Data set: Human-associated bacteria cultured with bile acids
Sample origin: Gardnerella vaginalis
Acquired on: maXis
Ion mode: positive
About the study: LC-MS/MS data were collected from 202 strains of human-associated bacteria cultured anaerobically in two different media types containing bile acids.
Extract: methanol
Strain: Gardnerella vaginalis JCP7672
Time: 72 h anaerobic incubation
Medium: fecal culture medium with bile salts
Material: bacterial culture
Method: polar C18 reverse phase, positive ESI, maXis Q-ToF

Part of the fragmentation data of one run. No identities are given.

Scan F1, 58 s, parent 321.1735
strong (>30%): 261.1247
medium (5-30%): 321.1749 303.1399 262.1266 257.0411 255.1488 249.1461 234.1297 233.1277 175.1215 155.0826 141.1047 136.0728 127.0864
weak (<5%): 304.1539 263.1280 226.1206 117.0646

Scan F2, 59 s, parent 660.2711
strong (>30%): 246.1343 218.1399
medium (5-30%): 510.2159 396.1958 378.1740 289.1507 269.1163 264.1424 247.1386 228.1221 211.0594 210.1147 200.1326 152.0552 145.0617 131.0594 115.0436 86.0985

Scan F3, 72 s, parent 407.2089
strong (>30%): 334.1493 301.1813 254.1193 230.1074 227.1422 226.0741 196.0840 189.0842 173.0577 171.1120 155.0868 147.1154 145.0645 143.1171 131.0869 129.1086 127.0494 86.0943

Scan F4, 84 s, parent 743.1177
strong (>30%): 622.0319
medium (5-30%): 664.0357 623.0375 598.0154 548.7723 542.7382 539.1548 527.0762 519.1829 330.9672 123.1005 122.0974 105.0732
weak (<5%): 629.2841 471.0359 404.1276 362.9865 86.0989

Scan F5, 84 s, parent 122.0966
strong (>30%): 105.0695 103.0545 79.0556 77.0382
medium (5-30%): 107.0759 106.0726 105.0425 104.0584 95.0493 80.0524 78.0353
weak (<5%): 106.9185

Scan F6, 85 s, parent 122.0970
strong (>30%): 105.0706 103.0558 79.0548
medium (5-30%): 106.0747 106.0507 105.0502 104.0614 95.0497 91.0555 81.0334 77.0390
weak (<5%): 118.0596 96.9971 96.0528

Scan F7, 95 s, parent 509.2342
strong (>30%): 318.1317 189.0864 171.0766
medium (5-30%): 464.2480 422.2037 376.8659 370.9733 370.2409 330.1170 327.1510 319.1371 309.1733 301.9421 262.0714 258.1433 170.0357 103.0423 86.0587

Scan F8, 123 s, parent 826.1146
strong (>30%): 622.0300 188.0711
medium (5-30%): 623.0265 205.0975

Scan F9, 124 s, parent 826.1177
strong (>30%): 622.0290 188.0714
medium (5-30%): 623.0308 205.0970
weak (<5%): 189.0731

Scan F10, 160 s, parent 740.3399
strong (>30%): 415.2332 211.1435 205.0963 188.0708
medium (5-30%): 509.3388 494.7755 434.1234 409.2352 398.7534 382.1661 349.1940 316.1281 230.1086 206.1018 189.0770 183.1504 159.0909 86.0989

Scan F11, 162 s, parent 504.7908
strong (>30%): 230.1139
medium (5-30%): 469.2645 468.2469 371.2075 324.1971 305.1638 231.1183 230.1452 228.1327 226.1181 213.1601 213.0894 197.1294 183.1488 133.0609 120.0839 102.0575 101.0720

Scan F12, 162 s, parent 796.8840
strong (>30%): 796.8912 415.2361 211.1446
medium (5-30%): 717.3031 695.3354 694.8331 680.8489 551.7755 546.2869 416.2375 318.1814 205.0982 188.0707 183.1517 159.0939 129.1023 104.0533 86.0973
